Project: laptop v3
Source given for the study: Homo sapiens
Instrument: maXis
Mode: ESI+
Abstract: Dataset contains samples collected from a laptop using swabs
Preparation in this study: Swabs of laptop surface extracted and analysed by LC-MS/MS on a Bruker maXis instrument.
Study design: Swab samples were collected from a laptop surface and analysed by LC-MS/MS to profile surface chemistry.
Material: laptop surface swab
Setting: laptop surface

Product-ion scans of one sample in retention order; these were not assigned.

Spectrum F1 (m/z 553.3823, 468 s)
553.3820 <100>
551.3909 <18>
489.3366 <8>
550.3859 <6>
233.1168 <5>
510.3660 <4>
185.1289 <3>
440.3664 <3>
507.3694 <3>
483.3833 <3>
142.9551 <3>
301.1949 <3>
165.1340 <3>
227.1455 <3>
239.1148 <3>
309.2898 <2>
351.3146 <2>
235.0913 <2>

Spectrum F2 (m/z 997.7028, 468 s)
997.7048 <100>
533.3805 <8>
226.9549 <7>
577.3557 <5>
209.1175 <5>
233.1125 <5>
534.3862 <5>
475.3712 <4>
489.3517 <4>
994.6033 <4>
603.4253 <4>
995.6820 <4>
490.3350 <4>
493.3950 <4>
547.3848 <4>
549.3715 <4>
571.3508 <4>
531.3615 <4>

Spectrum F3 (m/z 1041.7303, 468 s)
1041.7258 <100>
317.1689 <39>
489.3498 <25>
573.4113 <24>
1039.7067 <22>
545.3784 <20>
226.9522 <20>
574.4194 <19>
318.1805 <19>
577.4018 <17>
599.3870 <17>
533.3756 <17>
490.3690 <15>
312.9130 <14>
576.3962 <14>
782.4650 <14>
289.1050 <13>
233.1167 <13>

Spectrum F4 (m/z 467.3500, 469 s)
467.3527 <100>
253.0514 <5>
284.1529 <5>
265.9732 <5>
465.3527 <5>
143.0812 <5>
306.2687 <5>
423.3171 <5>
217.1503 <4>
211.0921 <4>
393.3650 <4>
131.0834 <4>
132.0536 <4>
360.2832 <4>
465.2835 <4>
398.8861 <4>
417.2510 <4>
208.7756 <4>

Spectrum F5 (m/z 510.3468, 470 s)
510.3453 <100>
467.3494 <39>
468.3535 <15>
469.3622 <7>
507.3552 <6>
508.6701 <4>
165.0600 <4>
508.3527 <4>
167.0691 <4>
319.0744 <4>
153.0565 <4>
158.0315 <4>
231.1354 <4>
175.0743 <3>
177.1035 <3>
206.1405 <3>
508.3943 <3>
508.5708 <3>

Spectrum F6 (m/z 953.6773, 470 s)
953.6758 <100>
233.1144 <53>
489.3559 <50>
490.3547 <11>
491.3590 <9>
483.3452 <5>
951.6561 <5>
234.1239 <5>
265.9667 <4>
484.3788 <4>
659.3780 <4>
949.6164 <4>
951.6267 <3>
449.2394 <3>
477.3405 <3>
883.0452 <3>
247.1465 <3>
429.2540 <3>

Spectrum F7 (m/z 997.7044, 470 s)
997.7042 <100>
533.3823 <40>
489.3557 <26>
995.6177 <22>
697.4664 <18>
529.3842 <18>
233.1261 <18>
477.3636 <16>
531.3685 <16>
552.3932 <16>
699.4861 <16>
184.7882 <15>
535.3975 <15>
490.3536 <14>
994.6878 <14>
704.5093 <14>
97.1337 <13>
647.3790 <13>

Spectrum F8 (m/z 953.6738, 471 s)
953.6752 <100>
233.1132 <35>
489.3539 <26>
477.3527 <16>
491.3683 <14>
490.3536 <9>
233.1503 <7>
951.7024 <7>
226.9507 <6>
949.6494 <6>
950.6512 <6>
616.4307 <5>
631.4080 <5>
949.6117 <5>
531.3564 <5>
483.3448 <5>
481.3729 <4>
407.7954 <4>

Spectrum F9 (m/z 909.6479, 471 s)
909.6490 <100>
907.6192 <5>
907.6046 <4>
906.5902 <3>
517.3824 <3>
905.6016 <3>
489.3546 <3>
191.1061 <3>
842.5789 <3>
177.1138 <2>
403.2383 <2>
614.2701 <2>
906.6611 <2>
287.0999 <2>
613.4168 <2>
311.1949 <2>
659.3566 <2>
159.1080 <2>

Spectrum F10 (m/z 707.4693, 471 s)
707.4729 <100>
705.5110 <25>
705.4584 <25>
437.2134 <24>
704.5001 <21>
703.5352 <20>
520.3660 <19>
519.3637 <17>
703.4930 <16>
419.2419 <15>
211.0934 <14>
266.1415 <13>
637.4589 <10>
704.4429 <9>
127.9519 <9>
447.2784 <8>
319.1770 <8>
126.1029 <8>

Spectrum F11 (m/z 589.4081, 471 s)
589.4048 <100>
333.1696 <65>
587.3939 <24>
334.1680 <19>
315.1590 <11>
335.1756 <8>
377.2995 <8>
316.1585 <7>
331.1511 <7>
527.4152 <6>
569.3795 <5>
123.0819 <5>
249.1074 <5>
109.0639 <5>
326.7927 <5>
575.4121 <5>
194.9002 <5>
314.7728 <5>

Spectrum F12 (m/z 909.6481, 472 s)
909.6465 <100>
905.6268 <4>
585.3622 <4>
351.1801 <4>
226.9488 <4>
447.3507 <4>
906.5422 <4>
907.5880 <4>
907.6384 <4>
906.6280 <3>
489.3568 <3>
570.3548 <3>
292.0199 <3>
356.2290 <3>
665.4280 <3>
715.8169 <3>
127.1075 <3>
693.4597 <3>

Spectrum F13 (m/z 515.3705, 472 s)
233.1151 <100>
515.3676 <34>
261.1425 <23>
235.1315 <14>
513.4037 <12>
513.3438 <10>
133.1010 <10>
203.1022 <9>
261.1956 <9>
106.0713 <9>
101.9906 <9>
108.0755 <9>
119.0842 <9>
262.1726 <9>
223.1326 <8>
143.0905 <8>
252.1218 <8>
60.9101 <8>

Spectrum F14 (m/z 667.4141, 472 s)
599.4282 <100>
665.4946 <50>
600.4247 <38>
664.4764 <33>
621.4064 <29>
663.4527 <12>
601.4316 <12>
409.2517 <10>
353.2336 <10>
415.2124 <9>
622.4070 <8>
664.5502 <8>
663.8577 <8>
405.2133 <7>
131.9825 <7>
204.0669 <7>
203.0492 <6>
507.3555 <6>

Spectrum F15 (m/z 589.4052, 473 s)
589.4080 <100>
333.1662 <42>
335.1850 <9>
349.2636 <8>
331.1571 <8>
317.1658 <7>
379.3035 <7>
332.1553 <7>
501.3845 <6>
333.2220 <6>
315.1691 <5>
499.3783 <5>
587.3931 <5>
91.8892 <5>
139.0738 <5>
259.1578 <5>
266.1072 <5>
140.9223 <5>

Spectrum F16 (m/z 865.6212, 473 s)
865.6210 <100>
863.5652 <5>
861.6022 <3>
365.1566 <3>
607.3480 <2>
375.2189 <2>
862.6487 <2>
558.2872 <2>
264.0755 <2>
403.3218 <2>
619.3564 <2>
162.1068 <2>
295.1509 <2>
378.2487 <2>
733.0881 <2>
843.5307 <2>
847.5674 <2>
233.1527 <2>

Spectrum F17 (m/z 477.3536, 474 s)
477.3533 <100>
438.2649 <9>
194.0846 <7>
185.1285 <7>
222.1511 <7>
433.2835 <7>
243.1503 <7>
173.0956 <6>
135.1146 <6>
327.8681 <6>
475.4440 <6>
143.0856 <6>
145.1027 <6>
321.1764 <6>
409.3425 <6>
193.0969 <5>
435.3393 <5>
192.1089 <5>

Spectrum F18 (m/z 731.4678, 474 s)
249.1096 <100>
599.4295 <83>
729.4779 <73>
227.1224 <57>
293.1728 <57>
429.2626 <52>
151.0675 <48>
449.2821 <47>
727.5121 <46>
729.5279 <45>
555.3357 <43>
105.0741 <43>
728.4995 <43>
445.2637 <41>
711.4390 <39>
335.1783 <39>
213.0986 <38>
392.2526 <38>

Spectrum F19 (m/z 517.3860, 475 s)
261.1458 <100>
517.3861 <57>
262.1497 <20>
233.1118 <10>
263.1571 <6>
515.3649 <5>
112.1485 <4>
234.1180 <4>
171.1076 <3>
163.1110 <3>

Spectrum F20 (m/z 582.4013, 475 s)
582.4019 <100>
517.3817 <7>
580.4182 <5>
261.1454 <5>
579.4119 <4>
580.8849 <4>
433.7885 <3>
379.9523 <2>
141.0874 <2>
217.1614 <2>
579.4627 <2>
262.1494 <2>
580.0146 <2>
234.1253 <2>
412.3615 <2>
233.1253 <2>
471.2732 <2>
518.3862 <2>

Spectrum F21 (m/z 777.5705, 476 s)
777.5698 <100>
775.5334 <8>
520.2862 <3>
129.9899 <2>
519.2622 <2>
733.4767 <2>
481.2639 <2>
774.5170 <2>
233.0771 <2>
323.1506 <2>
773.5127 <2>
319.1842 <2>
492.2849 <2>
236.1229 <2>
279.1639 <2>
523.3632 <2>
201.1713 <2>
690.4339 <2>

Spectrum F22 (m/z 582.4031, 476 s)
582.4039 <100>
579.4252 <9>
580.4247 <4>
579.4781 <2>
112.0497 <2>
580.3763 <2>
161.1488 <2>
516.3735 <2>
517.3781 <2>
135.0755 <2>
566.9006 <2>
549.7692 <2>
546.0732 <2>
549.0700 <2>
191.0604 <2>
199.1513 <2>
235.2437 <2>
261.1433 <2>

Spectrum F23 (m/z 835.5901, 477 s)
835.5881 <100>
833.5579 <44>
353.2305 <38>
832.5965 <28>
158.9633 <25>
579.3451 <25>
633.4368 <25>
249.1133 <20>
226.9518 <19>
579.3939 <17>
831.5734 <17>
831.5190 <16>
832.5486 <15>
362.9165 <15>
430.9183 <15>
648.4900 <14>
817.4406 <14>
506.9078 <14>

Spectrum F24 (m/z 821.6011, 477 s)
821.5895 <100>
819.5638 <52>
818.5750 <35>
309.1777 <18>
477.3483 <16>
381.1826 <14>
549.3582 <14>
507.3288 <14>
645.4745 <14>
817.5566 <13>
409.6811 <12>
267.1514 <11>
563.3481 <11>
228.1938 <11>
229.0507 <11>
661.4739 <11>
818.1116 <11>
333.1830 <11>

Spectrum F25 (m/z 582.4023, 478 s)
582.4020 <100>
579.4182 <5>
580.4214 <3>
580.4587 <2>
395.3735 <2>
473.2441 <1>
158.9734 <1>
154.8525 <1>
166.1063 <1>
458.8545 <1>
210.1105 <1>
278.2268 <1>
558.2875 <1>
293.1772 <1>
574.7441 <1>
200.9653 <1>
182.9946 <1>
329.1297 <1>

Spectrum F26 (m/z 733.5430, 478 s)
733.5406 <100>
731.4886 <6>
233.0817 <3>
730.4612 <3>
478.3647 <3>
533.3823 <3>
401.2320 <3>
477.3524 <3>
715.4980 <2>
226.9532 <2>
211.0970 <2>
402.2484 <2>
158.9613 <2>
663.4772 <2>
730.9824 <2>
305.1414 <2>
577.4083 <2>
403.2433 <2>

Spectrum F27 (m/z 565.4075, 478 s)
307.1894 <100>
308.1914 <29>
563.4286 <28>
565.4073 <27>
562.4143 <14>
226.9513 <9>
158.9629 <8>
268.7495 <8>
305.1752 <8>
251.1533 <6>
331.0080 <6>
395.3901 <6>
440.2740 <6>
532.3861 <6>
309.1900 <6>
374.9494 <6>
504.4033 <6>
139.9913 <6>

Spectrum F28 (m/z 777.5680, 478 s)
777.5674 <100>
775.5325 <58>
774.5322 <33>
467.2845 <16>
226.9539 <15>
519.2840 <15>
533.3798 <14>
589.4155 <14>
307.1520 <13>
773.5290 <13>
518.2875 <11>
263.1285 <10>
577.3978 <10>
290.1390 <9>
521.3340 <9>
346.1671 <9>
118.9648 <9>
267.1535 <9>

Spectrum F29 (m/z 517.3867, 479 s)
261.1468 <100>
517.3882 <31>
262.1491 <13>
275.1623 <4>
235.1285 <4>
515.3693 <3>

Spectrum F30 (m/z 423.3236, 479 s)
423.3226 <100>
282.1010 <9>
421.2473 <9>
352.6944 <9>
131.0816 <8>
203.1842 <8>
199.1482 <8>
341.8407 <8>
287.1063 <8>
363.2022 <7>
219.1058 <7>
95.0885 <7>
367.1314 <6>
421.3382 <6>
136.8678 <5>
349.2001 <5>
380.3091 <5>
168.0262 <5>

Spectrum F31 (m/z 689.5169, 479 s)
689.5167 <100>
687.4731 <11>
361.2321 <7>
433.2155 <3>
686.4617 <3>
165.0928 <3>
245.1313 <2>
349.2023 <2>
263.1327 <2>
351.2171 <2>
577.4136 <2>
317.1748 <2>
362.2390 <2>
433.2619 <2>
415.2278 <2>
331.1891 <2>
369.2262 <2>
207.9255 <2>

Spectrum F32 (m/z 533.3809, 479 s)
533.3796 <100>
531.3756 <7>
277.1346 <4>
530.3834 <3>
220.0989 <3>
325.1946 <2>
391.1978 <2>
228.1274 <2>
249.1040 <2>
363.7747 <2>
393.1668 <2>
514.9576 <2>
209.1200 <2>
523.4398 <2>
101.0588 <2>
121.0999 <2>
145.1027 <2>
173.2159 <2>

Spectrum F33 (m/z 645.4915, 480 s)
645.4928 <100>
643.4635 <16>
347.2190 <5>
643.4102 <4>
363.2147 <4>
333.2049 <3>
209.0802 <3>
507.3605 <3>
319.1940 <3>
307.1427 <3>
361.2032 <3>
417.2223 <3>
577.4011 <3>
348.2245 <3>
642.4753 <3>
629.3979 <3>
133.1071 <2>
261.2303 <2>

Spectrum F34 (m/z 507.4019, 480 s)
223.1303 <100>
507.3998 <38>
224.1353 <32>
505.3831 <30>
249.1526 <16>
267.1581 <15>
208.9249 <15>
253.1113 <14>
221.1272 <13>
155.0037 <12>
163.1138 <12>
335.1461 <12>
347.3156 <12>
167.1101 <12>
323.2545 <12>
235.1279 <12>
145.0982 <11>
200.1432 <11>

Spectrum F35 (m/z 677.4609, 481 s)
677.4631 <100>
675.4694 <58>
418.2231 <27>
674.4634 <25>
417.2121 <19>
419.2511 <18>
419.2019 <16>
233.0748 <14>
517.3812 <14>
317.1818 <11>
505.3560 <11>
507.3679 <10>
421.2247 <10>
383.4030 <9>
365.1485 <9>
195.1031 <9>
659.4348 <9>
205.0854 <8>

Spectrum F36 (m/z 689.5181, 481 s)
361.2357 <100>
687.4765 <55>
433.2178 <48>
686.4870 <45>
362.2338 <44>
267.1244 <35>
249.1439 <26>
237.1120 <23>
359.2214 <22>
619.4372 <22>
233.0802 <21>
504.3658 <21>
287.1644 <20>
390.2294 <20>
685.9844 <20>
533.3852 <19>
160.1232 <18>
205.1452 <18>

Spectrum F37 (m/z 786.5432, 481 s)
786.5361 <100>
784.5331 <29>
784.5757 <17>
782.5045 <10>
717.4943 <10>
721.5185 <10>
409.3594 <9>
531.3275 <9>
491.3692 <9>
606.5438 <9>
551.3560 <8>
322.2328 <8>
699.4446 <8>
158.9703 <8>
757.9730 <8>
783.5921 <8>
205.0911 <8>
347.2007 <8>

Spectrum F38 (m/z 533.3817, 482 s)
533.3820 <100>
531.3648 <6>
150.9847 <2>
192.0790 <2>
191.1018 <2>
227.1349 <2>
310.9568 <2>
251.1326 <2>
332.2184 <2>
229.2828 <2>
249.1071 <2>
279.1599 <2>
375.2929 <2>
393.9172 <2>
129.9913 <2>
281.0906 <2>
215.0980 <2>
428.0023 <2>

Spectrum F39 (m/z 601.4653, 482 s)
601.4662 <100>
345.2026 <9>
316.1647 <4>
317.1697 <3>
533.3742 <3>
584.4589 <3>
347.1786 <3>
412.6613 <2>
303.1861 <2>
345.1597 <2>
532.8873 <2>
154.9988 <2>
337.6848 <2>
534.3710 <2>
599.3511 <2>
189.0156 <2>
405.3380 <2>
598.7319 <2>

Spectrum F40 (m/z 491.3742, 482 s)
235.1466 <100>
235.1261 <96>
489.3503 <68>
133.1022 <50>
312.2064 <44>
190.0970 <42>
209.1147 <42>
413.3120 <41>
161.1010 <38>
488.3686 <38>
233.1198 <37>
149.1140 <36>
105.0682 <34>
207.0984 <34>
149.0897 <33>
246.0275 <31>
191.0991 <29>
132.9898 <28>

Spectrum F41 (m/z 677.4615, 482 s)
677.4636 <100>
675.4785 <60>
505.3469 <28>
418.2283 <24>
674.4612 <23>
673.4592 <23>
317.1693 <23>
262.1536 <22>
419.2273 <22>
399.2206 <21>
211.0889 <21>
489.3471 <18>
419.0849 <17>
519.3973 <17>
543.3551 <17>
396.1978 <17>
233.0712 <15>
506.3680 <15>

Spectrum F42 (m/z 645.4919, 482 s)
643.4507 <100>
348.2204 <17>
363.2044 <16>
391.2019 <16>
320.1988 <15>
391.2398 <15>
222.0389 <13>
387.2125 <13>
318.1799 <12>
371.2856 <12>
182.0170 <11>
323.1867 <11>
335.1835 <11>
643.3380 <11>
179.0539 <11>
187.1203 <11>
179.0725 <11>
225.1164 <11>

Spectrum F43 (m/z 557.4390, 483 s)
557.4402 <100>
301.1432 <7>
303.1599 <3>
211.1323 <3>
555.4296 <2>
179.0724 <2>
233.0255 <2>
137.1007 <2>
537.3582 <2>
543.3629 <2>
129.9872 <2>
302.1519 <2>
94.0694 <2>
233.0831 <2>
487.6718 <2>
216.9245 <2>
317.1773 <2>
477.3631 <2>

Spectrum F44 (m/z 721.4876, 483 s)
721.4881 <100>
719.5053 <34>
533.3805 <29>
211.0920 <13>
718.5009 <13>
534.3862 <11>
437.2103 <10>
249.1093 <9>
717.4960 <9>
227.1326 <9>
463.2706 <8>
477.3631 <7>
575.3928 <7>
226.9493 <7>
245.0458 <6>
109.0639 <6>
560.4138 <6>
196.0401 <6>

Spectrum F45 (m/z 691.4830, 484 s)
691.4756 <100>
689.4666 <89>
361.2306 <48>
433.2386 <19>
688.4752 <17>
209.1166 <17>
507.3658 <17>
688.5251 <17>
678.4838 <16>
433.2258 <15>
309.1513 <14>
362.2474 <14>
249.1484 <13>
333.1766 <13>
435.2347 <13>
227.1388 <13>
317.1694 <13>
489.3577 <13>

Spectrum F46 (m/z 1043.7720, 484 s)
533.3812 <100>
534.3832 <40>
535.3927 <19>
226.9511 <18>
1040.6986 <17>
430.9120 <16>
736.5295 <13>
977.7346 <12>
739.5211 <11>
1039.6676 <11>
562.4154 <11>
677.4223 <11>
320.1975 <10>
158.9852 <10>
536.3917 <10>
1041.6962 <10>
498.8891 <10>
158.9626 <9>

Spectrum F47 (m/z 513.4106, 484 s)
513.4107 <100>
233.1119 <5>
511.4003 <4>
261.9055 <3>
417.3358 <3>
439.4944 <3>
505.2079 <3>
336.7971 <3>
458.2587 <3>
422.5192 <3>
171.0403 <2>
235.1380 <2>
219.8691 <2>
229.0880 <2>
201.0923 <2>
261.1385 <2>
328.2431 <2>
445.7952 <2>

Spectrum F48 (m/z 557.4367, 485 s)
557.4366 <100>
301.1458 <26>
299.1595 <20>
555.3967 <19>
555.4373 <17>
477.3566 <16>
265.1432 <15>
200.9710 <14>
215.0685 <14>
554.8770 <14>
377.2905 <13>
469.3890 <13>
305.1852 <13>
129.9888 <13>
112.0833 <11>
191.2170 <11>
366.8079 <11>
131.0885 <11>

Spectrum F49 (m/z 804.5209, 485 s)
736.5340 <100>
737.5392 <50>
801.5559 <45>
738.5430 <24>
802.5384 <21>
758.5526 <13>
663.4408 <11>
125.0957 <9>
699.5148 <9>
447.2555 <9>
158.9650 <9>
545.3470 <9>
636.4781 <9>
738.6881 <8>
221.0766 <8>
519.3209 <8>
306.8636 <8>
417.1894 <8>

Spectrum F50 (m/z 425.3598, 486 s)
425.3609 <100>
133.1037 <11>
147.0800 <9>
301.2115 <9>
199.1370 <9>
158.9674 <9>
177.1613 <9>
106.0364 <8>
380.3167 <8>
201.1202 <8>
135.1169 <8>
253.1963 <8>
365.1983 <8>
160.0851 <8>
163.1135 <8>
186.0876 <8>
123.1171 <8>
131.1521 <8>

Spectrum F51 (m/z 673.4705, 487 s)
673.4649 <100>
317.1721 <80>
417.2235 <71>
671.4767 <23>
261.1467 <21>
418.2262 <15>
129.9865 <15>
397.2069 <15>
602.4277 <15>
420.2493 <14>
533.3795 <14>
419.2377 <13>
393.2237 <13>
517.3850 <12>
671.9203 <11>
347.2138 <10>
265.9621 <10>
479.3892 <10>

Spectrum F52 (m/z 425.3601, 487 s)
425.3586 <100>
411.3561 <16>
159.1144 <16>
175.1135 <14>
197.1302 <11>
145.1019 <10>
287.2883 <10>
120.0844 <9>
210.1421 <9>
247.1699 <9>
123.1127 <9>
139.8501 <9>
167.0867 <9>
130.0749 <8>
149.0966 <8>
133.1019 <8>
201.1213 <8>
191.1399 <8>

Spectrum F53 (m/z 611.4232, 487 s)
611.4246 <100>
609.4496 <4>
608.4595 <4>
393.2943 <3>
318.1721 <2>
272.6985 <2>
193.0830 <2>
607.4219 <2>
190.9805 <2>
176.1173 <2>
608.3904 <2>
155.1099 <2>
109.1012 <2>
167.1021 <2>
190.9090 <2>
577.3354 <2>
411.0985 <2>
549.3022 <2>

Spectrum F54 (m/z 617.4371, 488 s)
617.4400 <100>
361.1993 <77>
615.4233 <41>
333.1690 <30>
615.4772 <20>
362.1990 <19>
334.1679 <19>
335.1847 <16>
360.2193 <14>
551.4343 <14>
149.1476 <13>
266.1152 <12>
303.1550 <12>
383.0051 <12>
359.1807 <12>
253.1014 <11>
225.1159 <11>
287.1636 <11>

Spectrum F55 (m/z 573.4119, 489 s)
317.1716 <100>
573.4135 <27>
318.1734 <23>
315.1576 <6>
571.4393 <4>
571.4029 <4>
319.1777 <3>

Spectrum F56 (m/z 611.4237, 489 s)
611.4238 <100>
608.4600 <3>
609.4312 <2>
608.4137 <2>
359.1810 <1>
411.3651 <1>
608.9186 <1>
233.1101 <1>
608.9881 <1>
239.9298 <1>
365.1311 <1>
99.0102 <1>
412.3406 <1>
457.3219 <1>
607.4538 <1>
498.3117 <1>
230.8657 <1>
475.3745 <1>

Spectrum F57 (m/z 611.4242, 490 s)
611.4243 <100>
609.4475 <2>
477.3534 <2>
411.3650 <2>
608.4247 <1>
161.1387 <1>
121.1065 <1>
608.4176 <1>
477.4063 <1>
359.1775 <1>
412.3578 <1>
127.0850 <1>
573.3959 <1>
478.3628 <1>
340.7939 <1>
542.3849 <1>
607.5167 <1>
500.1251 <1>

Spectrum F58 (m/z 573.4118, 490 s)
317.1729 <100>
573.4119 <27>
318.1745 <23>
319.1830 <7>

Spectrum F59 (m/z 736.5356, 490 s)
736.5306 <100>
733.5224 <27>
733.4799 <15>
482.3127 <12>
734.5079 <12>
226.9566 <11>
734.5335 <11>
377.2254 <10>
495.9756 <10>
485.2763 <10>
449.2081 <10>
601.4066 <9>
574.4834 <9>
390.3136 <9>
215.1560 <9>
139.0330 <8>
469.3890 <8>
212.0897 <8>

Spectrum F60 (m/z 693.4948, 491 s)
693.4921 <100>
691.4860 <37>
690.9772 <34>
690.4711 <31>
689.4623 <18>
533.3863 <13>
691.5654 <12>
409.2194 <12>
249.1545 <11>
181.1165 <11>
441.2134 <10>
227.1302 <10>
187.0792 <10>
521.3177 <10>
612.9103 <10>
211.0927 <9>
505.3906 <9>
267.1578 <9>
